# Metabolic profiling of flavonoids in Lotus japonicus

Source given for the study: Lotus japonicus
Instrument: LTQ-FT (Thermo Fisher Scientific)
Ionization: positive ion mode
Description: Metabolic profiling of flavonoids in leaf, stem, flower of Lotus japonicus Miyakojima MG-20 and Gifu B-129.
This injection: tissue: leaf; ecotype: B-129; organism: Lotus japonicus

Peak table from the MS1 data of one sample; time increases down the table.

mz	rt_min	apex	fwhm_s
847.2405	28.58	2.3e4	7
845.2119	28.58	2.1e4	6
999.5510	28.58	2.0e4	8
999.4093	28.58	1.8e4	11
1165.4834	28.58	5.3e4	3
1297.6424	28.58	3.3e4	3
1142.5558	28.58	2.8e4	3
1009.4942	28.58	2.8e4	3
287.1603	28.58	2.7e4	3
612.1647	28.58	2.5e4	8
883.1906	28.59	2.5e4	8
266.2324	28.61	3.2e4	15
1330.7886	28.62	5.7e4	6
249.2059	28.62	3.9e4	15
984.8297	28.62	1.8e4	11
984.3992	28.62	1.7e4	4
1008.6763	28.63	6.4e4	3
1330.9308	28.64	3.8e4	13
1331.0737	28.64	3.3e4	10
561.8318	28.64	2.2e4	37
1165.1910	28.64	1.7e4	5
1164.6908	28.65	4.4e4	15
1164.8157	28.65	4.4e4	18
1331.3619	28.65	2.6e4	5
1331.2171	28.67	3.7e4	6
1330.6456	28.67	2.8e4	13
241.0705	28.68	4.3e4	4
428.1440	28.68	3.1e4	7
515.1307	28.68	1.6e4	7
1194.5723	28.68	1.6e4	7
535.0514	28.69	1.0e5	3
1297.3560	28.69	5.0e4	3
1035.2314	28.69	3.7e4	7
380.0321	28.70	2.5e4	7
1364.7941	28.70	2.3e4	6
765.1611	28.70	1.6e4	9
1164.1831	28.71	8.6e4	2
1101.6547	28.71	2.2e4	10
1164.9413	28.73	3.4e4	11
263.0525	28.73	3.3e4	9
